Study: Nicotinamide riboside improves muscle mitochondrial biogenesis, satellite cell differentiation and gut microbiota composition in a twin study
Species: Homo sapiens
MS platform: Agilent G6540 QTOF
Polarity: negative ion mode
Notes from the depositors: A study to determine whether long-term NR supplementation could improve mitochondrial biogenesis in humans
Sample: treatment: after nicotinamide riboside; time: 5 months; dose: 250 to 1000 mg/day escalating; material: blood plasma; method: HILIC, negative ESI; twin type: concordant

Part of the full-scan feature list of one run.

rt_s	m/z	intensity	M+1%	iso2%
8	316.988	1.5e3	-	-
8	394.993	1.4e3	-	-
8	631.004	1.4e3	-	-
11	410.992	1.2e3	-	-
12	314.990	1.4e3	-	-
14	466.998	1.3e3	-	-
16	396.994	1.3e3	-	-
16	348.991	1.3e3	-	-
17	378.998	1.4e3	-	-
19	344.986	1.3e3	-	-
21	484.991	1.5e3	-	-
21	268.987	1.5e3	-	-
24	1333.265	1.3e3	-	-
25	1085.229	5.8e4	36	-
25	1149.241	4.5e4	42	-
25	1213.254	4.1e4	37	-
25	1277.266	3.3e4	39	-
25	1341.278	2.7e4	40	-
25	1405.290	2.4e4	44	10
25	1469.304	1.7e4	54	14
25	1533.316	1.3e4	52	-
25	1597.328	1.0e4	49	13
25	1255.267	3.4e3	-	-
25	1147.224	3.2e3	-	-
25	1319.278	3.1e3	-	-
25	1383.291	2.3e3	-	-
26	701.154	1.7e5	22	2
26	765.167	1.6e5	24	3
26	829.179	1.4e5	24	-
26	637.142	1.3e5	20	-
26	893.192	1.1e5	29	4
26	957.204	8.4e4	29	5
26	1021.217	6.5e4	36	-
26	573.129	5.2e4	20	-
26	743.166	1.4e4	-	-
26	807.178	1.2e4	-	-
26	871.189	1.1e4	-	-
26	935.203	9.0e3	-	-
26	999.217	7.7e3	-	-
26	729.184	6.8e3	-	-
26	793.195	6.4e3	-	-
26	1175.775	6.2e3	78	37
26	857.209	6.2e3	-	-
26	1063.228	5.8e3	35	-
26	665.171	5.4e3	-	-
26	1127.241	4.3e3	49	-
26	1019.200	3.8e3	-	-
26	985.232	3.7e3	-	-
26	1191.254	3.7e3	-	-
26	1083.212	3.5e3	-	-
26	1049.246	3.3e3	-	-
26	1113.257	2.4e3	-	-
26	612.998	1.5e3	-	-
26	649.009	1.3e3	-	-
26	679.153	1.4e4	-	-
26	615.140	1.1e4	-	-
26	509.117	9.5e3	-	-
26	551.127	6.2e3	-	-
26	482.998	1.5e3	-	-
26	352.991	1.3e3	-	-
26	865.012	1.3e3	-	-
26	360.993	1.2e3	-	-
27	583.256	5.9e4	33	-
27	575.467	1.5e4	-	-
27	573.452	1.2e4	-	-
27	308.998	2.5e3	-	-
27	468.993	2.1e3	-	-
27	336.994	1.9e3	-	-
27	294.986	1.9e3	-	-
27	302.992	1.6e3	-	-
27	545.000	1.4e3	-	-
27	707.003	1.4e3	-	-
27	304.992	1.3e3	-	-
27	487.000	1.3e3	-	-
27	584.998	1.3e3	-	-
27	524.998	1.3e3	-	-
27	629.002	1.2e3	-	-
27	705.003	1.2e3	-	-
27	595.493	4.2e4	37	-
27	593.478	2.7e4	37	-
27	591.462	9.7e3	-	-
27	341.002	2.3e3	-	-
27	259.001	2.1e3	-	-
27	594.998	1.8e3	-	-
27	291.002	1.8e3	-	-
27	579.003	1.7e3	-	-
27	601.004	1.6e3	-	-
27	318.986	1.6e3	-	-
27	130.993	1.6e3	-	-
27	476.993	1.6e3	-	-
27	426.994	1.5e3	-	-
27	320.998	1.5e3	-	-
27	362.994	1.4e3	-	-
27	534.998	1.4e3	-	-
27	697.003	1.3e3	-	-
27	693.005	1.3e3	-	-
27	316.994	1.3e3	-	-
27	558.998	1.3e3	-	-
27	388.994	1.3e3	-	-
27	286.992	1.3e3	-	-
27	743.003	1.3e3	-	-
27	674.998	1.3e3	-	-
27	571.000	1.3e3	-	-
27	415.002	1.2e3	-	-
27	663.002	1.2e3	-	-
28	412.994	1.8e3	-	-
28	549.005	1.8e3	-	-
28	306.998	1.7e3	-	-
28	118.993	1.7e3	-	-
28	373.003	1.7e3	-	-
28	555.003	1.7e3	-	-
28	394.989	1.6e3	-	-
28	344.988	1.6e3	-	-
28	262.993	1.5e3	-	-
28	657.005	1.5e3	-	-
28	577.000	1.5e3	-	-
28	436.998	1.5e3	-	-
28	518.998	1.4e3	-	-
28	462.998	1.4e3	-	-
28	230.988	1.4e3	-	-
28	424.993	1.4e3	-	-
28	386.991	1.4e3	-	-
28	587.002	1.4e3	-	-
28	516.998	1.4e3	-	-
28	252.989	1.4e3	-	-
28	619.004	1.4e3	-	-
28	582.998	1.4e3	-	-
28	623.004	1.4e3	-	-
28	659.008	1.4e3	-	-
28	338.999	1.4e3	-	-
28	405.002	1.4e3	-	-
28	242.989	1.3e3	-	-
28	556.999	1.3e3	-	-
28	713.007	1.3e3	-	-
28	635.001	1.3e3	-	-
28	599.001	1.3e3	-	-
28	675.007	1.3e3	-	-
28	288.994	1.3e3	-	-
28	819.006	1.3e3	-	-
28	506.994	1.3e3	-	-
28	777.008	1.2e3	-	-
28	513.002	1.2e3	-	-
28	460.999	1.2e3	-	-
29	293.176	2.1e3	-	-
29	581.000	1.7e3	-	-
29	418.993	1.6e3	-	-
29	505.002	1.6e3	-	-
29	566.999	1.5e3	-	-
29	438.999	1.4e3	-	-
29	355.002	1.3e3	-	-
29	527.004	1.3e3	-	-
29	430.999	1.3e3	-	-
29	312.992	1.3e3	-	-
29	510.999	1.3e3	-	-
29	610.999	1.3e3	-	-
29	795.006	1.2e3	-	-
29	609.003	1.2e3	-	-
29	484.999	1.6e3	-	-
29	649.002	1.5e3	-	-
29	665.002	1.4e3	-	-
29	529.000	1.3e3	-	-
29	667.000	1.3e3	-	-
29	603.000	1.2e3	-	-
29	392.991	1.2e3	-	-
29	292.987	1.2e3	-	-
29	531.001	1.2e3	-	-
29	236.981	1.2e3	-	-
30	465.304	2.8e3	-	-
30	569.001	1.7e3	-	-
30	501.001	1.4e3	-	-
30	727.002	1.2e3	-	-
30	183.030	4.1e3	-	-
30	199.007	3.3e3	-	-
30	801.007	1.2e3	-	-
32	188.987	1.1e4	-	-
32	645.000	1.2e3	-	-
32	187.007	1.4e4	-	-
33	172.992	1.5e4	-	-
33	239.093	7.5e3	-	-
33	491.001	1.2e3	-	-
34	492.992	1.3e3	-	-
35	367.159	1.3e4	24	-
35	369.174	8.7e3	-	-
36	178.881	5.1e3	-	-
36	180.879	2.3e3	-	-
36	397.205	2.1e3	-	-
36	462.990	1.3e3	-	-
38	212.002	1.2e4	-	-
38	446.994	1.4e3	-	-
39	838.594	2.4e3	-	-
39	368.992	1.7e3	-	-
39	603.000	1.3e3	-	-
40	850.558	1.7e4	56	-
40	852.572	9.9e3	39	-
40	854.589	8.7e3	45	27
40	276.993	3.0e3	-	-
40	391.002	2.0e3	-	-
40	344.985	1.9e3	-	-
40	403.000	1.4e3	-	-
40	455.002	1.3e3	-	-
40	394.992	1.3e3	-	-
40	470.998	1.3e3	-	-
40	497.001	1.3e3	-	-
40	316.989	1.3e3	-	-
40	418.998	1.2e3	-	-
40	274.993	1.2e3	-	-
40	826.559	1.9e4	40	-
40	824.544	6.5e3	46	-
40	218.989	2.2e3	-	-
40	286.993	1.3e3	-	-
40	500.993	1.3e3	-	-
41	828.573	1.6e4	43	-
41	830.589	1.3e4	55	-
41	473.000	1.9e3	-	-
41	614.999	1.3e3	-	-
41	513.004	1.3e3	-	-
41	414.999	1.3e3	-	-
41	417.001	1.2e3	-	-
41	354.991	1.2e3	-	-
41	802.560	5.0e4	44	29
41	800.544	3.8e3	32	-
41	1560.120	2.4e3	-	-
41	341.001	2.1e3	-	-
41	423.004	1.7e3	-	-
41	400.992	1.5e3	-	-
41	291.005	1.3e3	-	-
41	540.994	1.3e3	-	-
42	426.993	1.4e3	-	-
42	230.988	1.3e3	-	-
42	406.994	1.3e3	-	-
43	597.002	1.6e3	-	-
44	318.986	1.4e3	-	-
44	719.003	1.3e3	-	-
45	470.994	1.3e3	-	-
46	103.040	2.7e3	-	-
46	520.994	1.2e3	-	-
48	117.056	2.0e3	-	-
49	438.992	1.3e3	-	-
55	129.056	2.1e4	7	-
57	715.006	1.2e3	-	-
57	747.565	2.9e3	59	-
58	314.990	1.3e3	-	-
59	764.554	7.6e3	45	11
59	762.539	3.9e3	50	-
59	61.989	2.3e3	-	-
59	736.524	1.8e3	-	-
60	617.002	1.2e3	-	-
61	745.549	1.7e3	-	-
61	582.998	1.2e3	-	-
61	533.001	1.2e3	-	-
62	129.055	3.5e3	-	-
62	719.534	2.1e3	41	-
62	259.002	2.1e3	-	-
62	368.994	1.7e3	-	-
62	262.994	1.6e3	-	-
62	432.994	1.6e3	-	-
62	340.999	1.5e3	-	-
62	130.993	1.5e3	-	-
62	336.994	1.4e3	-	-
62	585.001	1.3e3	-	-
62	230.988	1.3e3	-	-
62	601.005	1.2e3	-	-
62	983.000	1.2e3	-	-
62	481.000	1.2e3	-	-
62	619.004	1.2e3	-	-
62	643.002	1.2e3	-	-
62	651.004	1.2e3	-	-
62	505.002	1.2e3	-	-
62	595.002	1.2e3	-	-
62	178.051	6.3e4	11	-
62	112.986	5.3e4	2	-
62	103.040	1.4e4	-	-
62	162.983	3.8e3	-	-
62	144.992	3.4e3	-	-
62	226.993	2.3e3	-	-
62	391.000	1.9e3	-	-
62	423.001	1.9e3	-	-
62	334.993	1.7e3	-	-
62	350.992	1.6e3	-	-
62	386.992	1.6e3	-	-
62	294.988	1.6e3	-	-
62	406.994	1.5e3	-	-
62	306.998	1.5e3	-	-
62	338.993	1.5e3	-	-
62	286.994	1.5e3	-	-
62	482.998	1.5e3	-	-
62	551.000	1.4e3	-	-
62	681.004	1.4e3	-	-
62	250.994	1.4e3	-	-
62	448.998	1.4e3	-	-
62	599.004	1.4e3	-	-
62	683.001	1.3e3	-	-
62	627.002	1.3e3	-	-
62	460.999	1.3e3	-	-
62	677.003	1.3e3	-	-
62	629.002	1.2e3	-	-
62	611.007	1.2e3	-	-
62	511.002	1.2e3	-	-
62	549.003	1.2e3	-	-
62	565.000	1.2e3	-	-
62	354.988	1.2e3	-	-
62	176.998	1.2e3	-	-
62	620.999	1.2e3	-	-
62	637.002	1.2e3	54	89
62	632.999	1.2e3	-	-
63	448.306	2.0e3	-	-
63	417.000	1.8e3	-	-
63	373.001	1.7e3	-	-
63	455.002	1.5e3	-	-
63	118.993	1.5e3	-	-
63	192.991	1.5e3	-	-
63	531.000	1.4e3	-	-
63	414.998	1.4e3	-	-
63	466.999	1.4e3	-	-
63	519.000	1.2e3	-	-
63	536.998	1.2e3	-	-
63	543.000	1.2e3	-	-
63	526.991	1.2e3	-	-
63	180.990	1.2e3	-	-
63	458.994	1.6e3	-	-
63	294.985	1.3e3	-	-
63	470.998	1.2e3	-	-
64	300.993	1.2e3	-	-
64	544.999	1.2e3	-	-
65	458.988	1.4e3	-	-
66	115.040	4.7e3	-	-
66	318.987	1.3e3	-	-
69	568.361	2.8e3	33	-
70	566.346	3.1e3	40	-
72	564.332	4.8e3	37	-
72	632.320	1.2e3	-	-
73	540.331	9.4e3	34	-
73	608.318	1.6e3	-	-
73	530.302	1.3e3	-	-
74	612.331	1.9e3	-	-
76	588.329	2.9e3	42	-
76	568.361	1.4e4	35	8
76	636.348	2.1e3	-	-
76	314.991	1.3e3	-	-
76	558.332	1.3e3	-	-
77	1089.704	1.5e3	57	-
77	566.345	1.5e4	33	-
77	634.332	2.0e3	-	-
78	1087.692	1.4e3	60	-
79	1085.678	1.4e3	-	-
79	230.987	1.2e3	-	-
79	564.331	2.0e4	31	-
79	632.318	1.9e3	-	-
79	1083.660	1.9e3	-	-
79	306.998	1.4e3	-	-
80	341.000	1.2e3	-	-
81	1059.662	3.4e3	54	29
81	350.993	1.2e3	-	-
81	540.330	3.8e4	26	6
82	1035.660	4.7e3	58	27
82	480.309	1.5e3	-	-
83	608.318	3.2e3	31	-
83	530.302	1.6e3	30	41
83	538.315	1.6e3	-	-
85	584.356	1.6e3	-	-
86	418.993	1.2e3	-	-
87	512.299	1.6e3	-	-
87	444.993	1.2e3	-	-
88	244.987	1.4e3	-	-
88	259.001	1.2e3	-	-
90	318.986	1.3e3	-	-
90	376.989	1.4e3	-	-
91	80.917	1.2e3	-	-
93	250.994	1.2e3	-	-
95	357.056	5.2e3	24	-
95	243.063	3.5e3	-	-
95	333.095	2.8e3	-	-
95	289.068	2.3e3	-	-
95	89.024	1.3e3	-	-
102	264.993	1.8e3	-	-
106	391.001	1.2e3	-	-
109	524.277	2.6e3	34	-
111	500.277	2.6e3	25	-
112	374.992	1.5e3	-	-
112	302.991	1.3e3	-	-
114	228.038	2.3e3	-	-
115	478.294	2.0e3	-	-
116	185.032	2.0e3	-	-
116	376.990	1.4e3	-	-
118	268.987	1.4e3	-	-
118	386.992	1.2e3	-	-
118	263.104	1.3e3	-	-
119	476.278	3.6e3	31	-
119	420.994	1.2e3	-	-
120	432.994	1.2e3	-	-
122	318.986	1.2e3	-	-
125	557.000	1.2e3	-	-
127	182.032	2.2e3	-	-
131	318.989	1.2e3	-	-
143	318.987	1.2e3	-	-
145	356.998	1.2e3	-	-
149	294.986	1.2e3	-	-
150	199.038	1.8e3	-	-
150	374.989	1.4e3	-	-
150	436.994	1.4e3	-	-
